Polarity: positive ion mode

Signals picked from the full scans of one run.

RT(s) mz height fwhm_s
949 771.492 1.3e3 5
949 852.569 1.1e3 6
949 673.419 6.4e2 6
949 789.501 6.2e2 7
949 798.487 5.0e2 6
949 907.575 4.3e2 6
949 813.523 4.1e2 8
949 759.427 2.7e2 7
949 814.515 2.5e2 5
949 752.445 2.5e2 6
950 829.494 6.4e3 6
950 529.376 1.9e3 6
950 609.439 1.1e3 6
950 627.449 1.1e3 6
950 691.428 4.7e2 6
950 541.379 4.3e2 5
950 753.470 3.7e2 5
950 649.384 3.6e2 6
950 758.450 3.3e2 6
950 757.399 2.7e2 6
950 335.250 2.6e2 6
950 743.421 5.5e2 6
950 913.411 2.4e2 6
951 850.552 2.8e2 7
951 827.489 8.6e2 4
952 822.524 4.1e2 7
953 583.422 7.6e2 6
953 639.269 4.8e2 8
954 785.468 8.7e2 6
954 798.518 4.1e2 4
954 780.515 3.3e2 8
954 804.486 2.7e2 5
954 801.449 2.5e2 6
954 723.332 4.8e2 4
954 803.468 4.2e2 4
954 585.430 2.5e2 8
955 782.540 3.2e2 7
955 808.543 4.5e2 7
956 813.499 1.9e3 5
956 773.506 9.8e2 6
956 284.287 5.3e2 7
956 669.245 3.2e2 5
956 611.453 3.0e3 6
956 637.257 8.9e2 4
956 756.535 5.2e2 20
956 755.499 3.2e2 7
957 601.419 4.7e2 5
958 600.405 6.8e2 5
958 617.410 5.2e2 6
958 599.399 3.7e2 6
958 623.272 3.6e3 7
959 591.487 6.7e2 13
959 932.616 6.3e2 13
959 937.570 8.5e2 13
959 622.266 7.0e2 11
959 817.494 5.8e2 5
960 310.299 1.1e3 7
961 812.494 1.1e3 5
963 806.525 6.7e2 6
963 627.452 6.2e2 5
963 789.502 4.4e2 5
963 889.564 3.0e2 5
963 834.560 2.6e2 5
963 811.483 1.9e3 5
963 609.439 1.8e3 5
963 827.462 4.2e2 5
965 805.494 3.0e2 5
965 800.539 3.0e2 4
967 780.538 9.2e2 14
968 843.509 5.3e2 5
968 838.554 4.0e2 5
969 336.318 2.8e2 6
971 640.269 2.3e2 4
973 147.929 3.1e2 70
974 101.067 4.9e2 55
975 629.268 3.2e2 6
976 1235.537 2.4e2 5
976 645.242 2.3e2 7
977 674.280 3.0e2 9
977 607.843 1.1e4 6
977 609.271 1.1e4 6
977 609.856 4.7e3 6
977 608.173 4.6e3 5
977 610.248 3.8e3 6
977 612.252 2.7e3 5
977 607.010 1.0e3 4
977 612.044 7.1e2 6
977 612.742 5.1e2 6
978 608.832 1.0e4 6
978 1213.550 1.0e4 6
978 606.263 8.8e3 7
978 609.540 8.3e3 7
978 611.246 5.8e3 6
978 610.745 4.8e3 6
978 606.848 1.2e3 3
978 1212.543 3.4e2 7
979 610.340 1.2e3 5
979 1212.552 3.8e2 6
979 694.278 2.4e2 9
979 667.274 2.4e2 7
